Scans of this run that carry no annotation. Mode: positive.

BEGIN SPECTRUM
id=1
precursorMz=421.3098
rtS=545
#Ion m/z, relative abundance
119.082, 0.04
123.121, 0.04
137.960, 0.04
155.082, 0.04
177.116, 0.03
216.919, 0.04
270.713, 0.04
272.100, 0.04
295.197, 0.04
317.251, 0.04
323.313, 0.03
336.274, 0.04
340.290, 0.09
341.222, 0.05
341.285, 0.04
358.301, 0.03
362.447, 0.04
366.216, 0.04
368.753, 0.04
373.218, 0.03
377.781, 0.07
381.329, 0.04
383.345, 0.04
383.807, 0.05
387.785, 0.04
392.799, 0.04
393.007, 0.04
400.317, 0.04
403.109, 0.04
404.305, 0.05
405.314, 0.04
418.319, 0.04
418.368, 0.05
419.226, 0.05
419.314, 0.11
421.307, 1.00
END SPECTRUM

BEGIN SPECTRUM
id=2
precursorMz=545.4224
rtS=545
#Ion m/z, relative abundance
101.058, 0.04
114.127, 0.03
135.085, 0.03
137.098, 0.04
139.035, 0.03
149.066, 0.03
160.025, 0.03
179.130, 0.04
320.207, 0.03
339.291, 0.05
349.113, 0.03
349.325, 0.03
373.031, 0.03
385.253, 0.03
397.169, 0.04
406.332, 0.04
407.267, 0.04
417.269, 0.04
426.401, 0.03
428.875, 0.04
431.728, 0.04
463.343, 0.03
490.259, 0.04
499.380, 0.04
503.284, 0.03
516.415, 0.03
521.252, 0.03
531.402, 0.04
543.338, 0.04
543.381, 0.03
545.417, 1.00
END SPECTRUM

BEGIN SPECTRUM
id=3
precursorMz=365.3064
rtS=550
#Ion m/z, relative abundance
109.060, 0.04
138.079, 0.03
158.962, 0.09
160.971, 0.04
170.112, 0.04
187.110, 0.04
203.055, 0.04
203.137, 0.04
208.103, 0.04
214.123, 0.04
215.182, 0.04
226.955, 0.04
241.112, 0.04
242.958, 0.05
269.199, 0.04
283.166, 0.04
286.315, 0.03
286.350, 0.04
287.314, 0.04
301.040, 0.03
301.841, 0.04
342.787, 0.05
347.249, 0.04
347.791, 0.04
350.279, 0.04
353.287, 0.04
363.102, 0.03
363.247, 0.07
363.306, 0.08
365.304, 1.00
END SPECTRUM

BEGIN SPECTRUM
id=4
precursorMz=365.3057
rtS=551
#Ion m/z, relative abundance
116.944, 0.07
158.964, 0.14
185.138, 0.11
186.908, 0.07
211.108, 0.07
222.011, 0.07
226.953, 0.06
233.137, 0.09
303.874, 0.07
309.888, 0.08
329.216, 0.10
346.226, 0.07
350.286, 0.08
359.188, 0.09
359.245, 0.08
361.959, 0.08
363.107, 0.08
365.302, 1.00
END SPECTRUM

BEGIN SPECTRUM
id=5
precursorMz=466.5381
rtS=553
#Ion m/z, relative abundance
137.012, 0.06
158.020, 0.06
182.160, 0.08
185.022, 0.06
214.254, 0.05
237.052, 0.06
267.171, 0.05
270.320, 0.05
289.782, 0.06
318.286, 0.06
336.277, 0.06
339.286, 0.06
342.112, 0.06
344.679, 0.06
353.303, 0.18
354.293, 0.06
355.303, 0.04
360.026, 0.06
360.683, 0.05
379.916, 0.06
394.290, 0.05
395.315, 0.05
398.280, 0.05
420.356, 0.06
423.239, 0.05
425.263, 0.06
433.387, 0.06
444.869, 0.08
452.432, 0.06
462.335, 0.04
463.329, 0.34
463.964, 0.04
464.327, 0.11
466.534, 1.00
END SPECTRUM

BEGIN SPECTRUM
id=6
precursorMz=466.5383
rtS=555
#Ion m/z, relative abundance
97.098, 0.05
113.051, 0.07
145.024, 0.05
165.093, 0.05
189.086, 0.05
191.105, 0.06
197.131, 0.05
235.129, 0.04
242.297, 0.05
243.286, 0.05
270.314, 0.04
283.189, 0.05
292.202, 0.05
338.375, 0.04
353.301, 0.26
354.308, 0.08
366.250, 0.04
389.287, 0.05
396.733, 0.05
397.268, 0.04
397.331, 0.05
398.229, 0.05
398.681, 0.07
401.309, 0.04
406.745, 0.06
421.349, 0.05
427.310, 0.05
427.363, 0.04
435.318, 0.06
442.241, 0.04
463.335, 0.08
464.306, 0.04
464.341, 0.05
464.399, 0.04
466.533, 1.00
END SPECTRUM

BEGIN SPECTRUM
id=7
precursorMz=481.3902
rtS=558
#Ion m/z, relative abundance
98.034, 0.03
113.019, 0.05
124.959, 0.03
142.998, 0.03
146.998, 0.03
184.100, 0.03
194.127, 0.03
225.146, 0.05
239.159, 0.05
281.207, 0.07
295.226, 0.06
309.251, 0.03
311.207, 0.03
337.273, 0.03
339.279, 0.06
344.281, 0.03
351.258, 0.04
353.277, 0.03
356.222, 0.03
357.290, 0.04
367.283, 0.07
378.272, 0.03
379.282, 0.35
380.283, 0.14
381.283, 0.04
381.310, 0.04
382.274, 0.05
397.342, 0.04
409.504, 0.03
437.253, 0.05
439.309, 0.03
441.138, 0.03
449.318, 0.04
461.387, 0.03
463.373, 0.18
481.385, 1.00
END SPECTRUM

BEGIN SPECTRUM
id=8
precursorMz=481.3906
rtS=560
#Ion m/z, relative abundance
113.021, 0.03
155.101, 0.02
157.103, 0.03
169.083, 0.02
172.122, 0.02
200.157, 0.02
294.213, 0.03
295.226, 0.03
303.232, 0.03
309.242, 0.03
321.296, 0.03
337.267, 0.05
338.275, 0.09
339.155, 0.03
349.284, 0.03
353.271, 0.03
367.283, 0.05
378.226, 0.02
378.270, 0.04
379.281, 0.23
380.281, 0.08
381.296, 0.04
383.294, 0.02
413.304, 0.02
437.248, 0.04
438.265, 0.02
441.302, 0.03
444.265, 0.02
446.255, 0.02
463.373, 0.04
464.376, 0.06
472.037, 0.02
478.383, 0.03
479.329, 0.07
479.398, 0.03
481.386, 1.00
END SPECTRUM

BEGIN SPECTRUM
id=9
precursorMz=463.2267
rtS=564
#Ion m/z, relative abundance
95.087, 0.11
123.119, 0.10
138.065, 0.11
139.075, 0.16
140.064, 0.10
149.127, 0.10
151.090, 0.13
152.072, 0.12
155.070, 0.13
160.996, 0.10
165.052, 0.12
165.185, 0.09
168.070, 0.13
172.088, 0.12
177.090, 0.20
178.108, 0.10
221.152, 0.10
242.281, 0.12
249.195, 0.09
274.122, 0.09
302.217, 0.13
353.114, 0.11
353.301, 0.59
354.302, 0.23
357.285, 0.11
381.291, 0.33
381.356, 0.10
382.299, 0.16
398.335, 0.13
399.366, 0.10
427.358, 0.20
445.362, 0.30
460.341, 0.15
461.222, 0.34
461.319, 1.00
463.222, 0.53
END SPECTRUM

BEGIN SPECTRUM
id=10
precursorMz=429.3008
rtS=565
#Ion m/z, relative abundance
131.083, 0.09
133.094, 0.10
134.065, 0.08
150.132, 0.11
158.973, 0.09
163.150, 0.09
185.116, 0.08
199.111, 0.10
219.061, 0.11
226.953, 0.30
228.198, 0.09
253.248, 0.08
254.276, 0.08
296.265, 0.09
321.144, 0.09
322.061, 0.09
330.213, 0.08
336.777, 0.09
337.939, 0.09
344.413, 0.11
353.303, 0.52
354.306, 0.20
365.309, 0.11
382.352, 0.08
387.173, 0.09
391.792, 0.11
394.306, 0.09
395.275, 0.11
399.226, 0.10
401.336, 0.10
405.257, 0.11
411.915, 0.10
427.194, 0.09
427.300, 0.09
427.329, 0.22
429.297, 1.00
END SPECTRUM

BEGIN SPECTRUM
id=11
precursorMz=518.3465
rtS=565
#Ion m/z, relative abundance
140.088, 0.19
162.053, 0.21
194.144, 0.29
203.148, 0.22
205.014, 0.19
206.040, 0.22
236.018, 0.25
243.938, 0.22
270.323, 0.21
271.253, 0.18
276.080, 0.25
313.239, 0.19
350.292, 0.89
350.797, 1.00
351.294, 0.38
352.793, 0.26
353.271, 0.20
353.296, 0.18
354.207, 0.19
356.800, 0.22
359.276, 0.27
368.275, 0.21
369.284, 0.28
376.316, 0.19
413.241, 0.21
446.810, 0.20
451.310, 0.18
453.298, 0.24
479.321, 0.19
480.372, 0.19
500.342, 0.33
504.520, 0.23
515.356, 0.34
515.407, 0.37
516.516, 0.37
518.349, 1.00
END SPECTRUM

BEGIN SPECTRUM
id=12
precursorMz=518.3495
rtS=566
#Ion m/z, relative abundance
122.057, 0.46
135.030, 0.45
190.058, 0.43
191.042, 0.41
192.152, 0.65
196.093, 0.42
202.108, 0.45
214.965, 0.42
221.068, 0.54
237.104, 0.46
264.242, 0.42
270.316, 0.42
276.079, 0.71
298.179, 0.47
300.097, 0.41
307.220, 0.60
350.293, 0.49
350.800, 0.45
351.279, 0.56
351.340, 0.48
355.306, 0.40
357.278, 0.45
359.278, 0.51
367.225, 0.55
381.296, 0.48
382.103, 0.40
420.295, 0.60
427.499, 0.51
431.384, 0.42
461.383, 0.60
480.343, 0.49
482.297, 0.60
483.268, 0.60
485.353, 0.46
515.342, 0.45
516.357, 1.00
END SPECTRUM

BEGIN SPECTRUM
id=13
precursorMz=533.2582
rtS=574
#Ion m/z, relative abundance
69.938, 0.05
174.951, 0.06
239.230, 0.05
262.256, 0.05
277.169, 0.05
291.139, 0.04
303.146, 0.05
310.165, 0.05
315.177, 0.04
341.215, 0.05
373.173, 0.05
403.341, 0.05
421.202, 0.05
431.293, 0.05
433.235, 0.11
435.249, 0.04
446.209, 0.05
461.229, 0.05
461.270, 0.11
462.242, 0.04
465.273, 0.05
465.320, 0.05
474.249, 0.04
475.246, 0.09
488.753, 0.06
490.234, 0.07
490.281, 0.04
497.322, 0.05
504.215, 0.07
504.512, 0.05
505.253, 0.20
506.267, 0.10
514.440, 0.06
531.359, 0.04
531.409, 0.04
533.253, 1.00
END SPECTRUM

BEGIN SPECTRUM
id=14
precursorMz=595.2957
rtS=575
#Ion m/z, relative abundance
135.078, 0.06
221.045, 0.06
235.126, 0.06
300.180, 0.06
372.166, 0.06
385.456, 0.06
421.228, 0.06
435.204, 0.06
435.266, 0.09
450.242, 0.08
452.216, 0.10
465.231, 0.08
479.221, 0.07
490.246, 0.05
491.326, 0.06
494.269, 0.06
503.239, 0.06
507.292, 0.09
508.229, 0.06
521.295, 0.06
521.393, 0.06
522.250, 0.07
522.296, 0.11
523.302, 0.22
524.323, 0.13
536.276, 0.06
549.284, 0.09
550.288, 0.14
551.297, 0.13
552.302, 0.11
566.291, 0.06
577.277, 0.08
578.277, 0.17
579.508, 0.06
581.263, 0.06
595.292, 1.00
END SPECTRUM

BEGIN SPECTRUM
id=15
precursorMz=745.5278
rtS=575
#Ion m/z, relative abundance
161.097, 0.05
183.061, 0.05
184.092, 0.05
200.070, 0.05
216.987, 0.06
235.129, 0.06
285.081, 0.07
352.229, 0.06
369.193, 0.05
393.204, 0.06
401.261, 0.05
419.284, 0.05
420.242, 0.05
473.812, 0.05
494.570, 0.05
508.565, 0.04
523.303, 0.05
709.364, 0.03
727.509, 0.03
742.485, 0.04
743.496, 0.19
745.524, 1.00
END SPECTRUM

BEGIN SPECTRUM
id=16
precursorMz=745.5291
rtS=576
#Ion m/z, relative abundance
172.114, 0.05
180.143, 0.06
220.936, 0.05
241.192, 0.05
242.037, 0.05
249.142, 0.05
275.135, 0.05
275.192, 0.05
290.104, 0.05
307.176, 0.07
341.186, 0.04
348.266, 0.05
352.913, 0.05
361.198, 0.05
387.244, 0.05
408.315, 0.05
412.332, 0.05
417.180, 0.05
444.344, 0.04
468.542, 0.05
494.582, 0.06
495.575, 0.05
516.189, 0.05
522.589, 0.04
562.927, 0.05
563.437, 0.04
575.792, 0.06
595.398, 0.05
610.755, 0.05
703.292, 0.07
708.982, 0.05
709.377, 0.06
742.404, 0.06
742.513, 0.05
743.505, 0.06
745.521, 1.00
END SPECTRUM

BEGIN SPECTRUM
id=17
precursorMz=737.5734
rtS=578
#Ion m/z, relative abundance
97.100, 0.06
159.118, 0.05
168.086, 0.06
193.081, 0.06
226.952, 0.09
235.047, 0.05
237.152, 0.05
247.145, 0.07
277.178, 0.07
278.211, 0.05
298.923, 0.05
301.220, 0.06
314.100, 0.05
324.189, 0.05
366.144, 0.05
371.230, 0.07
397.324, 0.09
405.154, 0.05
407.168, 0.05
407.248, 0.06
425.338, 0.05
425.391, 0.05
457.340, 0.06
461.264, 0.05
465.244, 0.06
470.353, 0.05
472.380, 0.05
479.253, 0.05
523.577, 0.06
592.280, 0.06
699.513, 0.05
719.478, 0.05
720.546, 0.05
735.323, 0.05
735.483, 0.06
737.566, 1.00
END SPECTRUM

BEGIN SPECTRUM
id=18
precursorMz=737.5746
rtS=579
#Ion m/z, relative abundance
125.054, 0.02
125.139, 0.02
135.115, 0.02
158.955, 0.02
159.133, 0.02
165.162, 0.03
208.056, 0.03
211.145, 0.02
221.187, 0.02
226.953, 0.04
284.155, 0.03
317.208, 0.02
321.233, 0.03
372.228, 0.02
375.287, 0.02
423.312, 0.02
447.918, 0.02
469.362, 0.02
494.552, 0.02
498.890, 0.02
522.592, 0.02
583.436, 0.04
585.402, 0.02
605.327, 0.03
612.606, 0.02
660.436, 0.02
702.906, 0.02
733.542, 0.01
734.580, 0.02
735.263, 0.03
735.312, 0.02
735.473, 0.07
737.568, 1.00
END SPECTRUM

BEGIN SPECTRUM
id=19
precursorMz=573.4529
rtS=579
#Ion m/z, relative abundance
110.104, 0.04
111.046, 0.03
158.965, 0.03
177.100, 0.04
190.094, 0.03
206.109, 0.04
227.141, 0.04
232.063, 0.03
242.136, 0.04
268.109, 0.03
277.179, 0.03
298.139, 0.03
315.194, 0.03
338.068, 0.03
384.730, 0.05
397.312, 0.03
456.263, 0.03
466.859, 0.04
473.206, 0.03
474.357, 0.04
493.300, 0.03
495.659, 0.04
499.449, 0.03
508.391, 0.04
511.190, 0.03
534.559, 0.03
538.473, 0.03
540.747, 0.03
544.229, 0.03
556.386, 0.03
570.500, 0.05
571.121, 0.05
571.282, 0.03
571.399, 0.03
573.446, 1.00
END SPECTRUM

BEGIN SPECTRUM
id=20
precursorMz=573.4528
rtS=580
#Ion m/z, relative abundance
107.030, 0.03
161.092, 0.03
171.131, 0.03
177.095, 0.04
191.075, 0.03
194.091, 0.03
229.116, 0.04
245.168, 0.03
262.098, 0.03
296.265, 0.03
300.197, 0.03
308.115, 0.03
335.161, 0.03
342.945, 0.03
351.314, 0.03
356.143, 0.03
407.918, 0.03
419.182, 0.03
432.377, 0.03
475.364, 0.03
485.244, 0.03
525.349, 0.03
533.230, 0.03
533.455, 0.03
535.129, 0.03
535.502, 0.03
541.307, 0.03
554.468, 0.03
554.534, 0.03
558.479, 0.03
570.362, 0.03
571.271, 0.03
571.386, 0.03
571.485, 0.04
571.544, 0.03
573.447, 1.00
END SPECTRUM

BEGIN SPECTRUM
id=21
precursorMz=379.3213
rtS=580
#Ion m/z, relative abundance
106.071, 0.07
125.130, 0.07
135.115, 0.06
142.086, 0.07
151.100, 0.07
157.101, 0.06
158.110, 0.07
163.147, 0.06
169.098, 0.06
171.113, 0.06
222.145, 0.06
223.145, 0.07
260.114, 0.06
283.049, 0.06
301.181, 0.07
319.271, 0.06
359.320, 0.05
360.786, 0.05
377.324, 0.09
379.319, 1.00
END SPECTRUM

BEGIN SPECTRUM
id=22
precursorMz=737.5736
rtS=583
#Ion m/z, relative abundance
112.107, 0.05
181.087, 0.05
203.085, 0.08
223.098, 0.06
226.950, 0.07
239.233, 0.05
301.924, 0.06
351.773, 0.05
359.139, 0.05
378.332, 0.06
379.317, 1.00
380.321, 0.23
381.288, 0.07
381.325, 0.09
382.291, 0.05
407.314, 0.08
411.907, 0.06
421.219, 0.05
445.264, 0.07
451.366, 0.05
454.169, 0.05
487.293, 0.07
494.563, 0.10
495.574, 0.05
519.363, 0.05
522.599, 0.11
524.601, 0.05
606.375, 0.05
607.493, 0.05
667.878, 0.06
695.994, 0.05
705.689, 0.05
734.484, 0.09
735.439, 0.07
735.495, 0.10
737.569, 0.24
END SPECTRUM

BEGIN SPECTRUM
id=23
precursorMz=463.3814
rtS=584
#Ion m/z, relative abundance
119.084, 0.62
127.090, 0.46
131.044, 0.44
134.101, 0.56
137.131, 0.52
149.066, 0.48
151.116, 0.51
161.094, 0.43
171.139, 0.56
198.143, 0.49
207.196, 0.43
242.278, 0.42
243.292, 0.57
256.974, 0.51
321.211, 0.44
333.312, 0.42
353.301, 0.51
355.290, 0.46
361.269, 0.58
373.410, 0.52
376.312, 0.42
381.313, 0.43
399.492, 0.52
407.218, 0.51
417.374, 1.00
418.376, 0.45
425.230, 0.52
430.264, 0.42
440.317, 0.50
440.676, 0.49
445.361, 0.68
446.367, 0.77
451.885, 0.60
460.318, 0.43
461.313, 0.46
END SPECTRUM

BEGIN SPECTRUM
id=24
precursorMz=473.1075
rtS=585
#Ion m/z, relative abundance
116.051, 0.12
118.044, 0.04
150.967, 0.03
167.178, 0.04
172.115, 0.31
173.118, 0.04
206.020, 0.03
219.132, 0.03
219.156, 0.03
230.099, 0.04
241.189, 0.03
267.009, 0.04
268.025, 0.04
286.031, 0.08
288.035, 0.06
290.022, 0.04
295.204, 0.04
295.238, 0.04
313.268, 0.03
340.241, 0.04
356.297, 0.04
357.293, 0.04
358.050, 0.04
396.174, 0.04
430.934, 0.04
433.247, 0.03
433.309, 0.05
437.266, 0.04
438.269, 0.04
443.430, 0.03
461.515, 0.05
462.431, 0.05
471.104, 1.00
471.232, 0.04
471.332, 0.06
473.101, 0.86
END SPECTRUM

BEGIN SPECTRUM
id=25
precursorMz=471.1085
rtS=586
#Ion m/z, relative abundance
116.052, 0.04
135.048, 0.02
141.044, 0.02
155.067, 0.02
172.114, 0.19
174.110, 0.02
177.169, 0.02
190.064, 0.02
258.947, 0.02
268.030, 0.03
286.036, 0.02
288.037, 0.02
290.697, 0.02
315.969, 0.02
342.297, 0.02
366.342, 0.02
388.852, 0.02
395.163, 0.04
413.177, 0.02
421.157, 0.02
427.304, 0.03
448.997, 0.02
453.394, 0.02
467.531, 0.03
468.349, 0.07
468.540, 0.09
468.800, 0.02
469.244, 0.02
469.310, 0.04
469.367, 0.02
469.544, 0.07
471.105, 1.00
END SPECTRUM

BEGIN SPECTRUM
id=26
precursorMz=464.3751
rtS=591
#Ion m/z, relative abundance
95.085, 0.02
143.086, 0.03
166.991, 0.02
198.184, 0.04
212.870, 0.02
214.252, 0.04
226.209, 0.02
227.201, 0.02
242.211, 0.34
242.290, 0.04
243.215, 0.08
243.286, 0.02
265.291, 0.02
270.241, 0.32
270.317, 0.03
271.247, 0.07
298.275, 0.15
325.148, 0.02
326.988, 0.02
329.072, 0.02
342.802, 0.02
346.841, 0.03
353.304, 0.03
357.282, 0.02
359.328, 0.03
367.319, 0.04
394.765, 0.02
399.377, 0.03
421.300, 0.02
424.312, 0.03
426.126, 0.03
433.914, 0.03
446.372, 0.03
454.840, 0.02
462.085, 0.02
464.370, 1.00
END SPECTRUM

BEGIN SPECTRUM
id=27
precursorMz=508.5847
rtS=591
#Ion m/z, relative abundance
176.986, 0.07
189.015, 0.05
347.234, 0.05
367.325, 0.05
372.162, 0.04
375.815, 0.05
383.895, 0.06
411.341, 0.05
430.918, 0.04
440.347, 0.07
445.298, 0.04
463.206, 0.07
465.335, 0.05
469.796, 0.05
476.811, 0.05
480.263, 0.05
485.130, 0.05
491.349, 0.04
492.364, 0.04
505.398, 0.03
505.966, 0.05
506.571, 0.08
508.581, 1.00
END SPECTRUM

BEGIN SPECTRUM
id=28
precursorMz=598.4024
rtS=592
#Ion m/z, relative abundance
165.129, 0.06
185.889, 0.06
219.132, 0.06
231.112, 0.07
281.130, 0.06
295.943, 0.06
324.172, 0.06
357.200, 0.09
362.924, 0.07
392.928, 0.06
400.361, 0.07
406.822, 0.06
430.909, 0.06
451.345, 0.06
464.379, 0.10
478.172, 0.07
496.551, 0.06
503.357, 0.04
527.295, 0.06
547.419, 0.07
561.412, 0.06
562.379, 0.07
578.291, 0.06
581.340, 0.07
587.395, 0.06
587.906, 0.11
592.793, 0.06
595.290, 0.07
595.918, 0.10
596.093, 0.08
596.262, 0.06
596.304, 0.07
596.403, 0.08
596.496, 0.08
598.397, 1.00
END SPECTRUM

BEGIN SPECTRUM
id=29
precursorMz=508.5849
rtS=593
#Ion m/z, relative abundance
126.085, 0.07
151.038, 0.06
197.008, 0.09
226.948, 0.04
235.129, 0.06
243.100, 0.06
243.945, 0.06
256.311, 0.07
264.242, 0.06
284.296, 0.06
298.699, 0.07
306.896, 0.06
311.920, 0.05
315.916, 0.06
339.291, 0.07
350.215, 0.07
355.400, 0.10
379.288, 0.05
394.809, 0.05
407.353, 0.04
410.463, 0.07
423.349, 0.05
440.156, 0.06
465.325, 0.11
468.369, 0.06
470.372, 0.06
471.116, 0.08
489.418, 0.08
492.457, 0.06
492.554, 0.06
493.371, 0.06
505.435, 0.05
508.582, 1.00
END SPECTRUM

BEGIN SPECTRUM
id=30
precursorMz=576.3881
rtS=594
#Ion m/z, relative abundance
125.061, 0.05
158.962, 0.10
226.952, 0.06
235.130, 0.05
251.125, 0.05
253.876, 0.05
270.238, 0.05
271.162, 0.05
276.153, 0.07
293.129, 0.05
306.901, 0.05
324.868, 0.07
368.321, 0.05
416.895, 0.05
442.291, 0.05
540.016, 0.05
565.898, 0.06
566.393, 0.04
573.447, 0.28
573.525, 0.05
573.906, 0.05
574.391, 0.05
574.446, 0.32
576.383, 1.00
END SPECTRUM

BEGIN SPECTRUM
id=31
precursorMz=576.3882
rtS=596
#Ion m/z, relative abundance
133.060, 0.07
137.056, 0.07
165.093, 0.07
184.890, 0.06
189.160, 0.07
210.111, 0.08
225.133, 0.10
231.920, 0.07
287.192, 0.08
306.903, 0.07
317.141, 0.07
319.239, 0.08
333.956, 0.07
367.316, 0.06
375.260, 0.07
385.193, 0.06
404.285, 0.10
407.826, 0.07
427.302, 0.07
439.733, 0.08
444.441, 0.06
465.295, 0.06
505.281, 0.07
505.420, 0.07
510.448, 0.06
532.201, 0.06
537.369, 0.08
540.349, 0.07
544.113, 0.08
573.397, 0.26
573.451, 0.86
574.456, 0.22
574.558, 0.06
576.380, 1.00
END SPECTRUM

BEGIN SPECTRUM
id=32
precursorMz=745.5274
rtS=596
#Ion m/z, relative abundance
121.109, 0.04
167.068, 0.05
207.041, 0.04
251.134, 0.04
256.965, 0.04
301.195, 0.04
311.295, 0.04
321.198, 0.05
325.277, 0.04
349.200, 0.04
364.306, 0.04
373.315, 0.04
375.271, 0.04
381.310, 0.04
389.095, 0.04
401.301, 0.04
403.309, 0.06
404.320, 0.09
421.226, 0.04
447.059, 0.04
462.684, 0.04
466.235, 0.04
494.576, 0.04
545.384, 0.04
584.463, 0.04
587.156, 0.04
606.367, 0.04
660.564, 0.04
688.527, 0.04
715.441, 0.04
724.536, 0.04
741.661, 0.04
742.484, 0.04
743.364, 0.06
743.505, 1.00
745.522, 0.68
END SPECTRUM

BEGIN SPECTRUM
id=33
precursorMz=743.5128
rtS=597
#Ion m/z, relative abundance
109.097, 0.02
248.184, 0.02
252.274, 0.02
263.174, 0.02
301.146, 0.02
301.216, 0.02
313.141, 0.02
345.318, 0.03
373.796, 0.02
376.212, 0.02
377.182, 0.02
387.150, 0.02
396.312, 0.02
397.324, 0.02
399.250, 0.02
399.313, 0.02
401.300, 0.02
403.256, 0.02
403.309, 0.04
426.360, 0.02
432.280, 0.02
485.344, 0.02
505.316, 0.02
527.383, 0.02
551.837, 0.02
605.355, 0.01
606.376, 0.02
659.586, 0.02
677.800, 0.02
686.210, 0.02
711.676, 0.02
724.540, 0.02
740.493, 0.02
741.489, 0.02
741.536, 0.03
743.505, 1.00
END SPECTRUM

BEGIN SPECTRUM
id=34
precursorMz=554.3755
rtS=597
#Ion m/z, relative abundance
133.099, 0.05
177.113, 0.06
184.908, 0.05
207.024, 0.05
221.137, 0.06
227.021, 0.05
264.269, 0.05
265.262, 0.05
271.122, 0.05
345.263, 0.05
367.313, 0.06
382.321, 0.06
425.891, 0.05
427.314, 0.05
436.384, 0.06
464.522, 0.05
470.326, 0.06
492.540, 0.06
493.357, 0.05
534.563, 0.06
541.316, 0.05
542.419, 0.06
543.376, 0.10
544.392, 0.05
550.743, 0.07
551.023, 0.05
551.378, 0.11
551.877, 0.09
551.907, 0.07
551.996, 0.07
552.392, 0.21
552.486, 0.05
554.371, 1.00
END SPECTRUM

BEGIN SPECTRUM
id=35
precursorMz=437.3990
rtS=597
#Ion m/z, relative abundance
95.886, 0.06
157.817, 0.07
165.093, 0.07
184.894, 0.06
191.105, 0.06
193.127, 0.07
196.994, 0.09
205.118, 0.07
293.060, 0.07
353.316, 0.06
367.316, 1.00
367.386, 0.07
368.322, 0.48
369.319, 0.09
370.333, 0.07
389.294, 0.05
393.342, 0.07
433.884, 0.06
434.356, 0.09
434.428, 0.05
435.345, 0.06
435.378, 0.05
435.456, 0.05
437.395, 0.40
END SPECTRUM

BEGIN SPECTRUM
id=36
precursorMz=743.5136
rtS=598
#Ion m/z, relative abundance
95.079, 0.02
110.104, 0.01
138.903, 0.02
148.998, 0.01
157.100, 0.02
202.029, 0.02
229.158, 0.02
233.119, 0.01
257.175, 0.01
265.161, 0.01
285.229, 0.02
287.163, 0.02
321.174, 0.01
330.264, 0.01
345.326, 0.02
363.402, 0.02
367.317, 0.03
382.165, 0.01
396.312, 0.02
397.240, 0.01
397.331, 0.03
415.936, 0.02
457.254, 0.02
465.234, 0.02
492.253, 0.02
494.591, 0.02
505.325, 0.02
566.909, 0.01
631.387, 0.02
633.384, 0.03
653.350, 0.02
701.328, 0.01
726.477, 0.02
739.499, 0.01
741.888, 0.01
743.506, 1.00
END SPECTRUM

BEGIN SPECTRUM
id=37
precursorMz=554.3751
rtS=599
#Ion m/z, relative abundance
139.072, 0.07
151.153, 0.06
155.084, 0.06
158.962, 0.06
161.142, 0.07
181.098, 0.07
181.138, 0.08
188.091, 0.06
206.134, 0.08
239.137, 0.07
240.056, 0.08
271.135, 0.07
285.175, 0.07
296.258, 0.07
298.162, 0.06
301.236, 0.06
310.140, 0.08
325.266, 0.07
364.803, 0.08
374.292, 0.06
375.791, 0.07
389.314, 0.07
395.730, 0.09
399.051, 0.07
417.236, 0.06
475.242, 0.06
511.379, 0.07
539.003, 0.07
543.893, 0.09
551.335, 0.07
551.408, 0.07
551.589, 0.06
551.874, 0.07
552.402, 0.13
552.510, 0.07
554.369, 1.00
END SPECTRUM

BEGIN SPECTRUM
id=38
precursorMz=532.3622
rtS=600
#Ion m/z, relative abundance
110.062, 0.03
123.114, 0.04
133.083, 0.03
188.083, 0.04
207.099, 0.03
211.064, 0.05
250.101, 0.04
277.146, 0.04
288.100, 0.03
297.283, 0.03
352.965, 0.04
364.318, 0.04
367.319, 0.06
368.319, 0.03
390.238, 0.04
397.038, 0.03
458.378, 0.03
463.334, 0.03
465.218, 0.04
483.317, 0.03
489.286, 0.03
491.993, 0.04
495.407, 0.03
496.156, 0.03
522.379, 0.04
525.888, 0.04
529.389, 0.08
529.461, 0.02
529.871, 0.03
530.361, 0.05
530.390, 0.11
530.431, 0.05
532.358, 1.00
END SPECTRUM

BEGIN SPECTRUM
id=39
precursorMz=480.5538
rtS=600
#Ion m/z, relative abundance
112.105, 0.07
121.098, 0.08
168.065, 0.07
185.157, 0.06
211.186, 0.06
213.137, 0.07
219.173, 0.07
227.039, 0.05
245.280, 0.08
253.227, 0.06
270.317, 0.06
274.713, 0.06
281.130, 0.06
311.274, 0.06
367.313, 0.18
368.317, 0.06
369.330, 0.06
411.337, 0.06
428.442, 0.06
438.499, 0.06
439.322, 0.11
441.323, 0.05
446.445, 0.06
459.257, 0.07
459.400, 0.05
460.384, 0.05
477.334, 0.06
477.398, 0.13
478.240, 0.05
478.332, 0.08
478.392, 0.17
480.548, 1.00
END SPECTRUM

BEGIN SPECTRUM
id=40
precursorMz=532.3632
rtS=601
#Ion m/z, relative abundance
140.072, 0.03
142.898, 0.03
158.962, 0.03
216.023, 0.04
226.951, 0.05
242.204, 0.03
263.163, 0.03
283.136, 0.03
297.332, 0.03
312.195, 0.02
336.759, 0.05
367.312, 0.02
378.308, 0.03
383.174, 0.03
421.398, 0.04
430.372, 0.03
453.784, 0.04
465.209, 0.04
465.278, 0.03
467.306, 0.03
496.808, 0.03
506.960, 0.03
516.479, 0.04
518.464, 0.03
521.364, 0.03
529.382, 0.05
530.363, 0.04
530.431, 0.03
530.537, 0.04
532.359, 1.00
END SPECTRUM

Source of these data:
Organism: Cyanobacteria
Mass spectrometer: maXis
Preparation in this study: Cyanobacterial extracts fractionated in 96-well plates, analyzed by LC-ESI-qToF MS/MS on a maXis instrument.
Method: LC-ESI-qToF MS/MS, maXis
Project: Cyanobacteria
MassIVE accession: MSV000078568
